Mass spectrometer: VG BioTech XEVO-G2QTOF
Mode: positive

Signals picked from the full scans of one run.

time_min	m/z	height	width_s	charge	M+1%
0.43	97.969	3.7e1	3	-	-
0.59	97.970	4.2e1	3	-	-
0.82	206.885	9.1e2	2	-	-
0.83	122.924	1.5e3	3	-	-
0.94	381.080	1.5e3	4	1	22
0.97	383.086	1.2e2	3	-	-
0.97	383.075	1.1e2	4	-	-
1.23	68.998	8.6e1	5	-	-
1.26	130.122	9.6e1	8	-	-
1.26	111.008	5.7e1	5	-	-
1.28	129.015	8.6e1	9	-	-
1.43	68.997	1.1e2	12	-	-
1.46	129.020	5.6e1	10	-	-
1.49	111.007	1.2e2	5	-	-
1.49	87.008	3.2e1	13	-	-
1.60	84.046	4.4e1	12	-	-
1.67	84.048	4.3e1	3	-	-
1.82	132.104	1.3e2	3	-	-
1.88	86.097	3.3e2	6	-	-
1.88	132.100	1.1e2	4	-	-
2.21	252.143	1.9e2	2	-	-
2.21	117.030	1.4e2	2	-	-
2.21	164.039	6.9e1	3	-	-
2.22	163.038	6.5e2	4	1	17
2.23	251.139	8.0e2	2	-	-
2.23	89.110	1.8e2	1	-	-
2.23	117.034	1.3e2	2	-	-
2.23	135.041	1.0e2	1	-	-
2.24	89.039	1.0e2	1	-	-
2.25	89.107	1.5e2	1	-	-
2.28	120.081	2.1e3	3	1	10
2.28	121.080	1.5e2	2	-	-
2.28	167.086	4.0e1	3	-	-
2.29	166.087	4.0e2	2	-	-
2.29	103.055	2.3e2	2	-	-
2.30	107.048	5.2e1	1	-	-
2.31	103.051	9.7e1	1	-	-
2.42	117.032	1.5e2	2	-	-
2.42	135.044	2.0e2	2	-	-
2.42	252.143	2.0e2	3	-	-
2.42	72.081	1.1e2	2	-	-
2.43	145.028	3.3e2	3	-	-
2.43	89.107	2.4e2	3	-	-
2.43	252.130	5.9e1	2	-	-
2.44	163.039	1.2e3	3	-	-
2.44	251.139	1.2e3	3	-	-
2.44	234.112	2.8e2	2	-	-
2.44	72.079	1.4e2	1	-	-
2.68	265.155	6.7e2	3	-	-
2.68	117.035	1.8e2	1	-	-
2.68	266.154	1.0e2	2	-	-
2.68	177.055	7.0e2	3	-	-
2.68	146.031	5.9e1	2	-	-
2.69	149.061	1.7e2	1	-	-
2.70	117.029	6.8e1	4	-	-
2.70	89.107	4.7e1	3	-	-
2.81	118.064	1.9e2	2	-	-
2.81	144.078	1.1e2	2	-	-
2.81	147.060	9.9e1	2	-	-
2.86	163.037	4.2e2	2	-	-
2.86	447.113	2.9e2	2	-	-
2.86	710.184	1.3e2	2	-	-
2.94	303.051	8.0e2	2	-	-
2.95	627.150	1.6e2	1	-	-
2.95	466.125	3.9e1	2	-	-
2.96	465.122	5.8e1	2	-	-
3.09	135.044	1.5e3	5	-	-
3.09	117.033	1.2e3	5	-	-
3.09	89.039	8.9e2	5	1	7
3.10	163.039	4.7e3	5	1	12
3.10	145.028	2.0e3	5	1	9
3.10	146.029	2.0e2	5	-	-
3.10	107.049	1.7e2	3	-	-
3.12	118.035	1.3e2	6	-	-
3.26	145.024	7.7e1	4	-	-
3.39	135.044	3.8e2	4	-	-
3.40	145.029	6.8e2	3	1	18
3.40	117.034	4.7e2	3	-	-
3.40	164.036	4.9e1	4	-	-
3.41	163.039	1.7e3	3	-	-
3.41	89.038	2.5e2	3	-	-
3.54	235.181	1.5e3	3	1	24
3.54	86.096	1.0e3	3	1	5
3.72	932.257	1.4e2	2	-	-
3.74	819.277	4.3e1	2	-	-
3.75	916.250	3.8e2	2	1	37
3.75	787.209	5.1e1	1	-	-
3.79	93.070	1.3e2	1	-	-
3.80	224.164	7.9e2	2	1	14
3.81	124.110	2.8e2	2	-	-
3.91	303.049	1.4e3	3	-	-
3.91	612.159	1.3e2	3	-	-
3.95	303.046	5.3e2	1	-	-
4.10	135.043	5.3e1	2	-	-
4.11	289.067	3.3e2	3	-	-
4.12	287.055	1.5e4	4	1	19
4.12	153.018	2.0e2	6	-	-
4.12	449.108	3.9e3	4	1	25
4.13	288.027	4.1e1	4	-	-
4.14	451.118	1.5e2	2	-	-
